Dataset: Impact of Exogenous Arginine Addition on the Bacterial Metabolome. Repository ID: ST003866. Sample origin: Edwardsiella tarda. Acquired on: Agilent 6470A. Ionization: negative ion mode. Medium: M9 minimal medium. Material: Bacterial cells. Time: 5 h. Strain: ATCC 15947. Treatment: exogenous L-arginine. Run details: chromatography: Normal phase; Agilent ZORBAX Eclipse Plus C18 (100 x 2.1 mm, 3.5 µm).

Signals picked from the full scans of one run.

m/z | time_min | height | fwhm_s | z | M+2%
638.284 | 5.28 | 5.4e5 | 5 | - | -
237.135 | 5.28 | 5.4e5 | 3 | - | -
883.014 | 5.28 | 4.6e5 | 15 | - | -
464.005 | 5.28 | 4.2e5 | 13 | - | -
792.393 | 5.28 | 4.1e5 | 4 | - | -
659.303 | 5.28 | 4.1e5 | 4 | - | -
310.093 | 5.28 | 3.8e5 | 6 | - | -
737.835 | 5.28 | 3.7e5 | 3 | - | -
658.379 | 5.28 | 3.7e5 | 3 | - | -
730.353 | 5.28 | 3.6e5 | 3 | - | -
710.885 | 5.28 | 3.5e5 | 5 | - | -
135.044 | 5.29 | 5.5e5 | 7 | - | -
497.237 | 5.29 | 4.8e5 | 3 | - | -
698.327 | 5.29 | 4.5e5 | 3 | - | -
642.359 | 5.29 | 4.4e5 | 4 | - | -
244.026 | 5.29 | 4.1e5 | 3 | - | -
780.342 | 5.29 | 3.9e5 | 4 | - | -
826.338 | 5.29 | 3.7e5 | 4 | - | -
737.097 | 5.29 | 3.7e5 | 5 | - | -
511.257 | 5.29 | 3.4e5 | 3 | - | -
249.038 | 5.30 | 1.3e6 | 4 | - | -
271.070 | 5.30 | 1.1e6 | 4 | - | -
167.031 | 5.30 | 9.5e5 | 4 | - | -
413.584 | 5.30 | 9.1e5 | 5 | 2 | -
202.071 | 5.30 | 6.7e5 | 7 | - | -
222.077 | 5.30 | 6.4e5 | 4 | - | -
378.167 | 5.30 | 6.2e5 | 4 | - | -
280.082 | 5.30 | 5.8e5 | 4 | - | -
235.020 | 5.30 | 4.0e5 | 5 | - | -
392.183 | 5.30 | 4.0e5 | 4 | - | -
350.172 | 5.30 | 3.4e5 | 6 | - | -
213.037 | 5.30 | 3.2e5 | 2 | - | -
203.082 | 5.31 | 2.1e6 | 4 | - | -
487.240 | 5.31 | 9.1e5 | 4 | - | -
227.103 | 5.31 | 6.0e5 | 4 | - | -
273.033 | 5.31 | 5.9e5 | 4 | - | -
371.101 | 5.31 | 5.8e5 | 4 | - | -
541.229 | 5.31 | 5.5e5 | 4 | - | -
598.161 | 5.31 | 4.8e5 | 5 | - | -
678.811 | 5.31 | 4.7e5 | 4 | 2 | -
393.142 | 5.31 | 4.4e5 | 3 | - | -
515.118 | 5.31 | 4.2e5 | 4 | - | -
1083.467 | 5.31 | 3.8e5 | 4 | - | -
644.364 | 5.31 | 3.5e5 | 3 | - | -
687.369 | 5.32 | 1.9e6 | 4 | 1 | -
572.570 | 5.32 | 9.0e5 | 6 | 2 | -
537.236 | 5.32 | 8.3e5 | 4 | - | -
757.387 | 5.32 | 8.3e5 | 5 | 1 | -
639.313 | 5.32 | 6.4e5 | 4 | - | -
580.226 | 5.32 | 6.0e5 | 4 | - | -
355.162 | 5.32 | 5.9e5 | 4 | - | -
751.574 | 5.32 | 5.5e5 | 5 | - | -
524.236 | 5.32 | 5.3e5 | 4 | - | -
509.188 | 5.32 | 5.2e5 | 4 | - | -
693.310 | 5.32 | 5.2e5 | 8 | - | -
497.108 | 5.32 | 4.8e5 | 6 | - | -
669.357 | 5.32 | 4.7e5 | 3 | - | -
421.210 | 5.32 | 4.7e5 | 13 | - | -
700.363 | 5.32 | 4.7e5 | 5 | - | -
771.884 | 5.32 | 4.3e5 | 4 | 2 | -
509.098 | 5.32 | 4.0e5 | 4 | - | -
573.290 | 5.32 | 3.9e5 | 6 | - | -
495.209 | 5.32 | 3.7e5 | 4 | - | -
614.280 | 5.32 | 3.6e5 | 2 | - | -
925.398 | 5.32 | 3.5e5 | 3 | - | -
403.162 | 5.33 | 2.6e6 | 4 | 1 | -
747.333 | 5.33 | 2.1e6 | 4 | 1 | -
143.034 | 5.33 | 1.4e6 | 6 | - | -
687.297 | 5.33 | 1.3e6 | 4 | 1 | -
119.049 | 5.33 | 8.9e5 | 7 | - | -
427.256 | 5.33 | 6.5e5 | 5 | - | -
1014.520 | 5.33 | 4.9e5 | 4 | 2 | -
692.341 | 5.33 | 4.8e5 | 2 | 2 | -
825.451 | 5.33 | 4.7e5 | 3 | - | -
823.913 | 5.33 | 4.2e5 | 2 | 2 | -
682.307 | 5.33 | 4.1e5 | 3 | - | -
199.061 | 5.33 | 3.8e5 | 8 | - | -
147.065 | 5.33 | 3.6e5 | 10 | - | -
827.418 | 5.33 | 3.2e5 | 5 | - | -
357.089 | 5.34 | 2.7e6 | 4 | - | -
525.340 | 5.34 | 9.4e5 | 4 | - | -
191.034 | 5.34 | 8.0e5 | 7 | - | -
379.070 | 5.34 | 7.6e5 | 4 | - | -
457.058 | 5.34 | 7.5e5 | 4 | - | -
499.025 | 5.34 | 6.9e5 | 5 | - | -
489.069 | 5.34 | 5.3e5 | 4 | - | -
560.258 | 5.34 | 4.5e5 | 4 | - | -
163.001 | 5.34 | 4.5e5 | 17 | - | -
643.342 | 5.34 | 4.4e5 | 4 | - | -
456.210 | 5.34 | 4.2e5 | 4 | - | -
238.999 | 5.34 | 4.1e5 | 5 | - | -
369.178 | 5.34 | 4.0e5 | 3 | - | -
447.057 | 5.34 | 3.9e5 | 3 | - | -
395.220 | 5.34 | 3.7e5 | 25 | - | -
197.007 | 5.34 | 3.7e5 | 15 | - | -
453.082 | 5.35 | 1.4e6 | 7 | - | -
549.268 | 5.35 | 1.3e6 | 4 | 1 | -
498.016 | 5.35 | 8.0e5 | 4 | - | -
452.010 | 5.35 | 7.8e5 | 4 | - | -
1162.247 | 5.35 | 7.2e5 | 4 | 3 | -
774.362 | 5.35 | 6.5e5 | 4 | - | -
298.140 | 5.35 | 6.3e5 | 5 | - | -
544.022 | 5.35 | 5.7e5 | 4 | - | -
900.378 | 5.35 | 5.5e5 | 3 | - | -
306.075 | 5.35 | 5.1e5 | 5 | - | -
535.075 | 5.35 | 4.8e5 | 4 | - | -
899.467 | 5.35 | 4.5e5 | 4 | 2 | -
614.317 | 5.35 | 4.3e5 | 12 | - | -
613.314 | 5.35 | 4.1e5 | 3 | - | -
302.991 | 5.35 | 4.0e5 | 10 | - | -
605.258 | 5.35 | 3.7e5 | 3 | - | -
816.408 | 5.35 | 3.7e5 | 2 | - | -
557.056 | 5.35 | 3.3e5 | 3 | - | -
421.172 | 5.35 | 3.2e5 | 5 | - | -
609.224 | 5.36 | 1.4e6 | 4 | 2 | -
684.343 | 5.36 | 1.3e6 | 4 | 2 | -
421.236 | 5.36 | 9.7e5 | 25 | - | -
222.983 | 5.36 | 9.2e5 | 27 | - | -
721.279 | 5.36 | 8.6e5 | 4 | - | -
580.256 | 5.36 | 8.6e5 | 4 | 1 | -
745.899 | 5.36 | 8.4e5 | 4 | 2 | -
609.253 | 5.36 | 7.7e5 | 4 | - | -
389.147 | 5.36 | 6.3e5 | 4 | - | -
166.995 | 5.36 | 5.7e5 | 19 | - | -
391.198 | 5.36 | 5.7e5 | 5 | - | -
587.046 | 5.36 | 4.9e5 | 5 | - | -
109.028 | 5.36 | 4.7e5 | 6 | - | -
328.151 | 5.36 | 4.3e5 | 3 | - | -
594.253 | 5.36 | 3.9e5 | 3 | - | -
586.320 | 5.36 | 3.6e5 | 6 | - | -
508.240 | 5.36 | 3.3e5 | 4 | - | -
405.213 | 5.36 | 3.3e5 | 4 | - | -
624.410 | 5.37 | 2.5e6 | 4 | 1 | -
461.240 | 5.37 | 1.4e6 | 5 | - | -
691.270 | 5.37 | 8.8e5 | 4 | - | -
425.143 | 5.37 | 7.6e5 | 6 | - | -
1047.556 | 5.37 | 7.3e5 | 4 | 2 | -
292.130 | 5.37 | 7.0e5 | 4 | - | -
1017.538 | 5.37 | 5.5e5 | 3 | 2 | -
826.408 | 5.37 | 5.4e5 | 4 | - | -
471.148 | 5.37 | 5.1e5 | 4 | - | -
465.198 | 5.37 | 4.3e5 | 12 | - | -
528.231 | 5.37 | 4.1e5 | 3 | - | -
207.029 | 5.37 | 4.1e5 | 3 | - | -
545.237 | 5.37 | 4.0e5 | 2 | - | -
133.028 | 5.37 | 3.2e5 | 2 | - | -
134.046 | 5.38 | 2.6e6 | 5 | - | -
531.261 | 5.38 | 1.4e6 | 3 | 1 | -
272.015 | 5.38 | 1.3e6 | 4 | - | -
479.214 | 5.38 | 9.4e5 | 7 | - | -
364.188 | 5.38 | 8.5e5 | 10 | - | -
754.898 | 5.38 | 7.9e5 | 4 | 2 | -
311.089 | 5.38 | 7.6e5 | 4 | - | -
390.203 | 5.38 | 7.5e5 | 9 | - | -
483.619 | 5.38 | 6.8e5 | 5 | - | -
337.104 | 5.38 | 6.6e5 | 3 | - | -
655.379 | 5.38 | 6.6e5 | 4 | - | -
445.230 | 5.38 | 6.5e5 | 12 | - | -
334.177 | 5.38 | 5.2e5 | 5 | - | -
626.248 | 5.38 | 4.9e5 | 2 | - | -
364.151 | 5.38 | 4.5e5 | 3 | - | -
461.205 | 5.38 | 4.0e5 | 6 | - | -
659.312 | 5.38 | 3.5e5 | 3 | - | -
924.422 | 5.38 | 3.5e5 | 2 | - | -
495.625 | 5.39 | 2.4e6 | 6 | 2 | -
123.031 | 5.39 | 1.6e6 | 4 | - | -
624.337 | 5.39 | 1.5e6 | 4 | 1 | -
770.334 | 5.39 | 1.0e6 | 4 | 1 | -
204.027 | 5.39 | 8.1e5 | 4 | - | -
201.076 | 5.39 | 5.6e5 | 6 | - | -
544.262 | 5.39 | 5.4e5 | 13 | - | -
122.024 | 5.39 | 5.2e5 | 12 | - | -
433.173 | 5.39 | 5.2e5 | 2 | - | -
390.060 | 5.39 | 4.4e5 | 4 | - | -
110.024 | 5.39 | 3.9e5 | 4 | - | -
160.025 | 5.39 | 3.3e5 | 2 | - | -
372.974 | 5.39 | 3.3e5 | 2 | - | -
302.984 | 5.40 | 2.2e6 | 6 | 1 | -
427.183 | 5.40 | 1.0e6 | 5 | - | -
117.054 | 5.40 | 8.9e5 | 6 | - | -
735.353 | 5.40 | 8.4e5 | 4 | 2 | -
362.952 | 5.40 | 6.3e5 | 6 | - | -
678.346 | 5.40 | 6.2e5 | 4 | - | -
543.279 | 5.40 | 6.1e5 | 9 | - | -
426.199 | 5.40 | 5.9e5 | 10 | - | -
671.326 | 5.40 | 5.6e5 | 3 | 1 | -
635.305 | 5.40 | 5.3e5 | 2 | - | -
435.188 | 5.40 | 4.4e5 | 3 | - | -
779.398 | 5.40 | 3.8e5 | 3 | - | -
565.262 | 5.40 | 3.7e5 | 2 | - | -
441.199 | 5.40 | 3.5e5 | 3 | - | -
350.135 | 5.40 | 3.4e5 | 2 | - | -
381.089 | 5.41 | 1.7e6 | 4 | - | -
277.123 | 5.41 | 1.5e6 | 4 | - | -
406.198 | 5.41 | 8.9e5 | 6 | - | -
1012.037 | 5.41 | 8.5e5 | 4 | 2 | -
378.203 | 5.41 | 7.2e5 | 8 | - | -
613.357 | 5.41 | 7.0e5 | 4 | - | -
760.374 | 5.41 | 6.6e5 | 3 | - | -
203.092 | 5.41 | 5.7e5 | 4 | - | -
487.258 | 5.41 | 5.4e5 | 8 | - | -
653.323 | 5.41 | 4.7e5 | 4 | - | -
468.283 | 5.41 | 4.2e5 | 4 | - | -
284.973 | 5.41 | 4.1e5 | 2 | - | -
493.230 | 5.41 | 3.9e5 | 3 | - | -
553.372 | 5.41 | 3.5e5 | 2 | - | -
173.081 | 5.41 | 3.5e5 | 20 | - | -
314.208 | 5.42 | 1.3e6 | 5 | - | -
488.188 | 5.42 | 1.2e6 | 4 | - | -
136.039 | 5.42 | 1.2e6 | 9 | - | -
512.272 | 5.42 | 1.1e6 | 4 | - | -
134.893 | 5.42 | 8.2e5 | 38 | - | -
429.199 | 5.42 | 7.9e5 | 4 | - | -
138.019 | 5.42 | 7.5e5 | 4 | - | -
506.262 | 5.42 | 6.8e5 | 4 | - | -
120.989 | 5.42 | 6.4e5 | 39 | - | -
405.250 | 5.42 | 5.5e5 | 4 | - | -
573.268 | 5.42 | 5.3e5 | 4 | 1 | -
173.022 | 5.42 | 4.8e5 | 23 | - | -
303.913 | 5.42 | 4.3e5 | 21 | - | -
407.192 | 5.42 | 3.8e5 | 8 | - | -
871.915 | 5.42 | 3.4e5 | 3 | - | -
598.286 | 5.42 | 3.3e5 | 3 | - | -
363.120 | 5.43 | 3.0e6 | 4 | 1 | -
255.089 | 5.43 | 2.8e6 | 4 | 1 | -
375.131 | 5.43 | 2.1e6 | 4 | 1 | -
421.137 | 5.43 | 1.8e6 | 4 | 1 | -
118.991 | 5.43 | 1.8e6 | 18 | - | -
593.294 | 5.43 | 1.7e6 | 4 | 1 | -
552.229 | 5.43 | 9.8e5 | 4 | - | -
422.193 | 5.43 | 9.2e5 | 6 | - | -
145.007 | 5.43 | 8.5e5 | 19 | - | -
172.097 | 5.43 | 8.5e5 | 4 | - | -
251.056 | 5.43 | 7.5e5 | 6 | - | -
204.992 | 5.43 | 6.9e5 | 22 | - | -
546.220 | 5.43 | 6.7e5 | 4 | - | -
285.908 | 5.43 | 6.4e5 | 42 | - | -
502.305 | 5.43 | 6.4e5 | 7 | - | -
233.930 | 5.43 | 6.2e5 | 41 | - | -
516.303 | 5.43 | 5.6e5 | 3 | - | -
479.299 | 5.43 | 5.5e5 | 3 | - | -
118.029 | 5.43 | 5.4e5 | 6 | - | -
569.331 | 5.43 | 5.1e5 | 4 | - | -
345.109 | 5.43 | 5.0e5 | 4 | - | -
385.102 | 5.43 | 4.9e5 | 3 | - | -
257.129 | 5.43 | 4.1e5 | 2 | - | -
411.107 | 5.43 | 4.0e5 | 2 | - | -
389.184 | 5.43 | 4.0e5 | 6 | - | -
767.865 | 5.43 | 3.9e5 | 2 | - | -
258.134 | 5.43 | 3.8e5 | 3 | - | -
614.763 | 5.43 | 3.4e5 | 2 | - | -
209.926 | 5.43 | 3.3e5 | 20 | - | -
373.115 | 5.44 | 2.3e6 | 4 | - | -
179.034 | 5.44 | 2.2e6 | 4 | - | -
385.246 | 5.44 | 1.9e6 | 4 | - | -
484.278 | 5.44 | 1.8e6 | 4 | - | -
502.288 | 5.44 | 1.8e6 | 4 | 1 | -
419.121 | 5.44 | 1.5e6 | 4 | - | -
521.105 | 5.44 | 1.5e6 | 5 | - | -
401.240 | 5.44 | 1.4e6 | 10 | - | -
257.068 | 5.44 | 1.4e6 | 4 | - | -
380.181 | 5.44 | 1.4e6 | 4 | - | -
641.364 | 5.44 | 1.2e6 | 5 | - | -
263.140 | 5.44 | 1.1e6 | 5 | - | -
302.151 | 5.44 | 9.3e5 | 4 | - | -
390.169 | 5.44 | 9.0e5 | 10 | - | -
492.283 | 5.44 | 7.9e5 | 3 | - | -
477.163 | 5.44 | 7.8e5 | 4 | - | -
199.002 | 5.44 | 7.0e5 | 31 | - | -
566.246 | 5.44 | 5.8e5 | 4 | - | -
496.325 | 5.44 | 5.8e5 | 4 | - | -
485.272 | 5.44 | 5.7e5 | 9 | - | -
479.250 | 5.44 | 5.7e5 | 6 | - | -
704.825 | 5.44 | 5.2e5 | 3 | 2 | -
588.282 | 5.44 | 5.1e5 | 3 | - | -
468.319 | 5.44 | 5.0e5 | 3 | - | -
371.901 | 5.44 | 4.9e5 | 21 | - | -
605.293 | 5.44 | 4.4e5 | 3 | - | -
444.246 | 5.44 | 4.4e5 | 12 | - | -
455.251 | 5.44 | 4.3e5 | 7 | - | -
332.161 | 5.44 | 4.3e5 | 9 | - | -
628.259 | 5.44 | 3.8e5 | 2 | - | -
145.923 | 5.44 | 3.8e5 | 18 | - | -
342.167 | 5.44 | 3.4e5 | 3 | - | -
151.039 | 5.45 | 2.1e6 | 4 | - | -
516.267 | 5.45 | 2.0e6 | 5 | 1 | -
283.084 | 5.45 | 1.7e6 | 5 | - | -
235.003 | 5.45 | 1.2e6 | 34 | - | -
501.268 | 5.45 | 9.8e5 | 5 | - | -
806.914 | 5.45 | 9.5e5 | 4 | 2 | -
139.039 | 5.45 | 8.7e5 | 8 | - | -
216.993 | 5.45 | 8.4e5 | 31 | - | -
702.386 | 5.45 | 8.1e5 | 4 | - | -
241.073 | 5.45 | 8.0e5 | 6 | - | -
394.196 | 5.45 | 7.3e5 | 5 | - | -
453.178 | 5.45 | 6.8e5 | 4 | - | -
947.876 | 5.45 | 6.2e5 | 4 | 2 | -
386.158 | 5.45 | 5.5e5 | 4 | - | -
701.338 | 5.45 | 5.4e5 | 2 | - | -
563.285 | 5.45 | 4.8e5 | 2 | - | -
175.001 | 5.45 | 3.7e5 | 15 | - | -
428.251 | 5.46 | 2.1e6 | 7 | 1 | -
458.262 | 5.46 | 1.7e6 | 6 | 1 | -
544.299 | 5.46 | 1.7e6 | 4 | 1 | -
356.148 | 5.46 | 1.2e6 | 4 | - | -
343.198 | 5.46 | 1.2e6 | 6 | - | -
556.298 | 5.46 | 9.0e5 | 4 | - | -
240.974 | 5.46 | 7.5e5 | 15 | - | -
514.287 | 5.46 | 7.1e5 | 13 | - | -
233.103 | 5.46 | 6.3e5 | 4 | - | -
487.241 | 5.46 | 5.3e5 | 6 | - | -
422.157 | 5.46 | 5.0e5 | 3 | - | -
515.283 | 5.47 | 1.7e6 | 5 | - | -
1156.582 | 5.47 | 1.5e6 | 4 | 3 | -
756.392 | 5.47 | 1.2e6 | 4 | - | -
316.187 | 5.47 | 1.2e6 | 5 | - | -
312.156 | 5.47 | 1.2e6 | 4 | - | -
492.210 | 5.47 | 1.2e6 | 4 | - | -
856.949 | 5.47 | 1.0e6 | 4 | 2 | -
392.183 | 5.47 | 9.5e5 | 6 | - | -
742.367 | 5.47 | 9.2e5 | 4 | 2 | -
283.070 | 5.47 | 9.1e5 | 4 | - | -
286.177 | 5.47 | 9.1e5 | 7 | - | -
1164.242 | 5.47 | 7.4e5 | 4 | 3 | -
229.013 | 5.47 | 5.9e5 | 13 | - | -
610.357 | 5.47 | 5.6e5 | 3 | - | -
562.263 | 5.47 | 5.5e5 | 2 | - | -
407.149 | 5.47 | 5.3e5 | 2 | - | -
441.272 | 5.47 | 5.2e5 | 4 | - | -
812.382 | 5.47 | 4.5e5 | 2 | - | -
520.278 | 5.47 | 4.4e5 | 4 | - | -
998.544 | 5.47 | 4.2e5 | 2 | - | -
508.239 | 5.47 | 3.6e5 | 3 | - | -
856.453 | 5.48 | 3.0e6 | 4 | 1 | -
243.171 | 5.48 | 2.2e6 | 5 | - | -
249.019 | 5.48 | 1.2e6 | 30 | - | -
126.001 | 5.48 | 1.0e6 | 4 | - | -
790.383 | 5.48 | 8.7e5 | 4 | - | -
196.983 | 5.48 | 7.8e5 | 16 | - | -
217.013 | 5.48 | 7.3e5 | 29 | - | -
108.044 | 5.48 | 6.7e5 | 4 | - | -
627.339 | 5.48 | 6.5e5 | 4 | - | -
348.193 | 5.48 | 6.5e5 | 4 | - | -
687.334 | 5.48 | 6.5e5 | 5 | - | -
502.252 | 5.48 | 5.7e5 | 10 | - | -
127.000 | 5.48 | 4.9e5 | 60 | - | -
775.364 | 5.48 | 4.8e5 | 10 | - | -
194.924 | 5.48 | 3.4e5 | 17 | - | -
634.288 | 5.48 | 3.3e5 | 6 | - | -
248.093 | 5.48 | 3.2e5 | 3 | - | -
295.911 | 5.49 | 2.1e6 | 4 | - | -
300.193 | 5.49 | 2.0e6 | 5 | - | -
169.991 | 5.49 | 1.0e6 | 4 | - | -
1170.579 | 5.49 | 1.0e6 | 4 | 1 | -
414.235 | 5.49 | 8.8e5 | 9 | - | -
773.387 | 5.49 | 7.1e5 | 4 | - | -
473.262 | 5.49 | 6.4e5 | 4 | - | -
196.994 | 5.49 | 5.7e5 | 2 | - | -
645.288 | 5.49 | 5.0e5 | 3 | - | -
541.299 | 5.49 | 4.9e5 | 2 | - | -
471.257 | 5.49 | 4.6e5 | 5 | - | -
536.236 | 5.49 | 4.4e5 | 2 | - | -
630.347 | 5.49 | 4.3e5 | 2 | - | -
151.000 | 5.49 | 3.4e5 | 18 | - | -
584.785 | 5.50 | 1.8e6 | 5 | 2 | -
449.204 | 5.50 | 1.4e6 | 4 | - | -
684.358 | 5.50 | 1.3e6 | 4 | 1 | -
697.353 | 5.50 | 1.2e6 | 4 | - | -
442.266 | 5.50 | 1.1e6 | 12 | - | -
218.068 | 5.50 | 8.5e5 | 4 | - | -
912.471 | 5.50 | 7.7e5 | 4 | - | -
185.081 | 5.50 | 6.2e5 | 16 | - | -
366.164 | 5.50 | 5.5e5 | 2 | - | -
316.166 | 5.50 | 5.4e5 | 4 | - | -
837.366 | 5.50 | 5.1e5 | 2 | - | -
489.237 | 5.50 | 4.4e5 | 2 | - | -
369.178 | 5.51 | 1.8e6 | 4 | - | -
615.336 | 5.51 | 1.8e6 | 4 | - | -
631.349 | 5.51 | 1.0e6 | 4 | - | -
658.344 | 5.51 | 9.5e5 | 8 | - | -
718.291 | 5.51 | 8.3e5 | 4 | - | -
772.386 | 5.51 | 7.1e5 | 6 | - | -
977.927 | 5.51 | 6.5e5 | 4 | 2 | -
273.145 | 5.51 | 4.8e5 | 3 | - | -
411.261 | 5.52 | 2.8e6 | 4 | 1 | -
454.267 | 5.52 | 1.8e6 | 9 | - | -
186.982 | 5.52 | 1.6e6 | 18 | - | -
1014.504 | 5.52 | 1.4e6 | 4 | 1 | -
499.289 | 5.52 | 1.3e6 | 10 | - | -
115.039 | 5.52 | 1.2e6 | 5 | - | -
594.278 | 5.52 | 1.1e6 | 5 | - | -
294.951 | 5.52 | 9.7e5 | 6 | - | -
606.277 | 5.52 | 9.0e5 | 4 | - | -
387.225 | 5.52 | 8.4e5 | 8 | - | -
383.230 | 5.52 | 8.3e5 | 4 | - | -
413.240 | 5.52 | 7.5e5 | 4 | - | -
212.053 | 5.52 | 7.4e5 | 4 | - | -
392.219 | 5.52 | 6.8e5 | 5 | - | -
427.219 | 5.52 | 6.6e5 | 2 | - | -
629.315 | 5.52 | 6.2e5 | 7 | - | -
